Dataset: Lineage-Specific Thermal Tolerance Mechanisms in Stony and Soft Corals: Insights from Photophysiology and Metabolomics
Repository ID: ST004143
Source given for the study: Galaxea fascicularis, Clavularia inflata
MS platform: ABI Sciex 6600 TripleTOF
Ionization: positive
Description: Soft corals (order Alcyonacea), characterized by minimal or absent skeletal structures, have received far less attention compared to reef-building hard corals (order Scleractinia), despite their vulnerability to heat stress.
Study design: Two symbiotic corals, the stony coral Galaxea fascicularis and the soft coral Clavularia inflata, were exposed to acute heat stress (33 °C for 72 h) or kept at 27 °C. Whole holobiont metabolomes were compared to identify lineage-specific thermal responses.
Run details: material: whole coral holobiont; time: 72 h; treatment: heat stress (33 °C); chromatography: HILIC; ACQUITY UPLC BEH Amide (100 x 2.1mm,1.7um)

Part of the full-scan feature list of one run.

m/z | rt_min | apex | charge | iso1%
277.216 | 1.91 | 1.3e6 | - | -
85.180 | 1.91 | 1.1e6 | - | -
161.096 | 1.91 | 1.0e6 | - | -
211.148 | 1.91 | 9.9e5 | - | -
96.044 | 1.92 | 6.3e6 | - | -
130.050 | 1.92 | 3.0e6 | - | -
612.444 | 1.92 | 2.7e6 | 1 | 44
806.611 | 1.92 | 2.3e6 | 1 | 73
124.076 | 1.92 | 2.0e6 | - | -
604.478 | 1.92 | 1.9e6 | - | -
730.344 | 1.92 | 1.9e6 | - | -
160.097 | 1.92 | 1.7e6 | - | -
470.326 | 1.92 | 1.6e6 | - | -
627.463 | 1.92 | 1.3e6 | - | -
103.050 | 1.92 | 1.3e6 | - | -
102.055 | 1.92 | 8.8e5 | - | -
586.556 | 1.93 | 6.4e6 | 1 | 38
339.253 | 1.93 | 3.5e6 | - | -
84.081 | 1.93 | 2.6e6 | - | -
732.359 | 1.93 | 1.7e6 | - | -
778.610 | 1.93 | 1.3e6 | - | -
235.206 | 1.93 | 1.2e6 | - | -
872.548 | 1.93 | 9.4e5 | - | -
522.379 | 1.93 | 9.3e5 | - | -
97.076 | 1.94 | 9.8e6 | - | -
979.677 | 1.94 | 3.1e6 | 1 | 69
321.242 | 1.94 | 2.4e6 | - | -
590.550 | 1.94 | 2.0e6 | - | -
590.463 | 1.94 | 1.9e6 | - | -
786.589 | 1.94 | 1.8e6 | - | -
738.588 | 1.94 | 1.5e6 | - | -
788.603 | 1.94 | 1.3e6 | - | -
863.573 | 1.94 | 8.7e5 | - | -
993.693 | 1.96 | 9.5e6 | - | -
795.501 | 1.96 | 3.7e6 | 1 | 50
389.352 | 1.96 | 3.6e6 | - | -
614.402 | 1.96 | 2.5e6 | 1 | 52
760.576 | 1.96 | 1.1e6 | - | -
885.705 | 1.96 | 1.0e6 | - | -
242.117 | 1.97 | 1.2e7 | - | -
199.078 | 1.97 | 7.3e6 | - | -
752.603 | 1.97 | 5.7e6 | 1 | 51
965.663 | 1.97 | 4.5e6 | 1 | 72
500.395 | 1.97 | 2.7e6 | - | -
888.597 | 1.97 | 2.2e6 | - | -
773.519 | 1.97 | 2.1e6 | - | -
323.149 | 1.97 | 1.9e6 | - | -
405.213 | 1.97 | 1.7e6 | - | -
572.540 | 1.97 | 1.3e6 | - | -
789.296 | 1.97 | 1.2e6 | - | -
589.315 | 1.97 | 9.7e5 | - | -
997.676 | 1.98 | 4.1e6 | 1 | 64
748.571 | 1.98 | 1.9e6 | 1 | 61
806.322 | 1.99 | 4.7e6 | 1 | 42
406.136 | 1.99 | 2.5e6 | 2 | 72
592.224 | 1.99 | 2.1e6 | - | -
433.107 | 1.99 | 2.0e6 | - | -
85.089 | 1.99 | 2.0e6 | - | -
1009.688 | 1.99 | 2.0e6 | 1 | 49
781.485 | 1.99 | 1.6e6 | - | -
709.338 | 1.99 | 1.6e6 | - | -
750.586 | 1.99 | 1.4e6 | - | -
811.278 | 1.99 | 1.2e6 | - | -
270.148 | 1.99 | 1.1e6 | - | -
361.230 | 1.99 | 1.0e6 | - | -
584.413 | 2.00 | 1.2e7 | 1 | 37
256.132 | 2.00 | 1.1e7 | 1 | 10
562.431 | 2.00 | 1.0e7 | 1 | 40
906.410 | 2.00 | 5.9e6 | 1 | 32
994.697 | 2.00 | 5.4e6 | 1 | 46
512.267 | 2.00 | 5.0e6 | 1 | 22
184.046 | 2.00 | 4.6e6 | - | -
333.159 | 2.00 | 2.4e6 | - | -
109.028 | 2.00 | 2.1e6 | - | -
324.145 | 2.00 | 1.5e6 | - | -
913.734 | 2.00 | 1.4e6 | - | -
501.398 | 2.00 | 1.1e6 | - | -
295.143 | 2.00 | 1.1e6 | - | -
770.555 | 2.00 | 9.8e5 | - | -
191.154 | 2.00 | 8.8e5 | - | -
474.285 | 2.00 | 8.7e5 | - | -
630.180 | 2.01 | 3.1e6 | - | -
257.128 | 2.01 | 1.7e6 | - | -
504.672 | 2.01 | 1.5e6 | - | -
520.363 | 2.01 | 1.2e6 | - | -
229.120 | 2.01 | 1.2e6 | - | -
724.572 | 2.01 | 9.9e5 | - | -
261.088 | 2.01 | 9.7e5 | - | -
398.327 | 2.02 | 1.0e7 | 1 | 23
745.488 | 2.02 | 3.6e6 | 1 | 40
277.227 | 2.02 | 3.1e6 | - | -
530.493 | 2.02 | 3.1e6 | - | -
547.234 | 2.02 | 2.4e6 | 1 | 39
474.379 | 2.02 | 2.3e6 | - | -
198.098 | 2.02 | 2.2e6 | - | -
414.125 | 2.02 | 1.8e6 | - | -
991.676 | 2.02 | 9.5e5 | - | -
767.470 | 2.03 | 9.5e6 | 1 | 45
98.060 | 2.03 | 5.4e6 | - | -
357.132 | 2.03 | 2.5e6 | - | -
558.317 | 2.03 | 2.3e6 | - | -
496.363 | 2.03 | 2.2e6 | - | -
127.039 | 2.03 | 2.0e6 | - | -
594.397 | 2.03 | 1.1e6 | - | -
156.049 | 2.03 | 1.0e6 | - | -
205.084 | 2.03 | 1.0e6 | - | -
586.371 | 2.04 | 7.4e6 | 1 | 40
290.269 | 2.04 | 3.5e6 | - | -
833.598 | 2.04 | 3.4e6 | 1 | 59
97.028 | 2.04 | 2.1e6 | - | -
889.602 | 2.04 | 1.5e6 | - | -
516.477 | 2.04 | 1.4e6 | - | -
176.035 | 2.04 | 1.3e6 | - | -
418.295 | 2.04 | 1.3e6 | - | -
81.034 | 2.04 | 1.0e6 | - | -
165.088 | 2.04 | 9.3e5 | - | -
696.541 | 2.05 | 8.4e6 | 1 | 41
534.400 | 2.05 | 6.1e6 | 1 | 38
534.488 | 2.05 | 3.7e6 | 1 | 51
130.159 | 2.05 | 2.6e6 | - | -
799.596 | 2.05 | 1.7e6 | - | -
714.553 | 2.05 | 1.6e6 | - | -
893.633 | 2.05 | 1.6e6 | - | -
568.382 | 2.05 | 1.5e6 | - | -
905.596 | 2.05 | 1.4e6 | - | -
175.050 | 2.05 | 1.2e6 | - | -
829.575 | 2.05 | 1.1e6 | - | -
529.223 | 2.05 | 9.7e5 | - | -
115.050 | 2.05 | 9.2e5 | - | -
556.382 | 2.07 | 9.9e6 | 1 | 31
738.661 | 2.07 | 1.4e6 | - | -
753.454 | 2.07 | 1.3e6 | - | -
202.109 | 2.07 | 1.2e6 | - | -
99.081 | 2.07 | 1.2e6 | - | -
215.129 | 2.07 | 8.9e5 | - | -
297.185 | 2.08 | 4.8e6 | - | -
806.628 | 2.08 | 1.7e6 | 1 | 45
375.260 | 2.08 | 1.4e6 | - | -
201.113 | 2.08 | 1.2e6 | - | -
390.264 | 2.08 | 1.1e6 | - | -
184.087 | 2.08 | 1.0e6 | - | -
124.087 | 2.09 | 1.2e7 | - | -
542.367 | 2.09 | 6.3e6 | 1 | 31
758.630 | 2.09 | 5.7e6 | - | -
756.614 | 2.09 | 3.4e6 | - | -
520.384 | 2.09 | 3.0e6 | 1 | 43
744.617 | 2.09 | 2.7e6 | - | -
746.630 | 2.09 | 2.6e6 | 1 | 59
949.571 | 2.09 | 1.9e6 | - | -
177.066 | 2.09 | 1.1e6 | - | -
110.097 | 2.09 | 9.9e5 | - | -
116.107 | 2.09 | 9.2e5 | - | -
878.568 | 2.10 | 4.3e6 | - | -
760.644 | 2.10 | 4.3e6 | - | -
946.552 | 2.10 | 2.8e6 | 1 | 63
892.630 | 2.10 | 2.3e6 | - | -
81.045 | 2.10 | 1.7e6 | - | -
119.060 | 2.10 | 1.6e6 | - | -
163.087 | 2.10 | 1.0e6 | - | -
91.054 | 2.10 | 8.9e5 | - | -
732.613 | 2.11 | 1.2e7 | 1 | 47
777.584 | 2.11 | 5.7e6 | - | -
448.342 | 2.11 | 3.9e6 | 1 | 31
784.581 | 2.11 | 2.0e6 | 1 | 72
506.311 | 2.11 | 1.3e6 | - | -
908.549 | 2.11 | 9.9e5 | - | -
373.183 | 2.11 | 8.4e5 | - | -
816.598 | 2.12 | 6.1e6 | - | -
814.592 | 2.12 | 5.1e6 | - | -
972.569 | 2.12 | 3.7e6 | 1 | 67
719.601 | 2.12 | 3.0e6 | - | -
780.614 | 2.12 | 2.0e6 | - | -
97.068 | 2.12 | 1.3e6 | - | -
383.226 | 2.12 | 1.0e6 | - | -
313.274 | 2.12 | 8.3e5 | - | -
778.596 | 2.13 | 5.3e6 | 1 | 44
345.206 | 2.13 | 2.8e6 | 1 | 26
856.606 | 2.13 | 2.4e6 | 1 | 62
850.591 | 2.13 | 1.6e6 | 1 | 58
860.599 | 2.13 | 1.6e6 | 1 | 61
331.227 | 2.13 | 9.1e5 | - | -
576.390 | 2.13 | 8.4e5 | - | -
776.580 | 2.14 | 1.2e7 | - | -
826.593 | 2.14 | 7.1e6 | - | -
910.644 | 2.14 | 2.3e6 | 1 | 64
118.086 | 2.14 | 1.5e6 | - | -
549.268 | 2.14 | 1.4e6 | - | -
78.287 | 2.14 | 1.4e6 | - | -
547.254 | 2.14 | 1.2e6 | - | -
127.073 | 2.14 | 1.0e6 | - | -
446.347 | 2.14 | 9.2e5 | - | -
925.576 | 2.14 | 8.8e5 | - | -
533.272 | 2.14 | 8.7e5 | - | -
359.266 | 2.15 | 1.1e7 | - | -
774.568 | 2.15 | 4.1e6 | 1 | 54
752.588 | 2.15 | 3.6e6 | 1 | 60
452.247 | 2.15 | 3.5e6 | - | -
102.091 | 2.15 | 2.1e6 | - | -
786.660 | 2.15 | 1.1e6 | - | -
101.035 | 2.15 | 1.1e6 | - | -
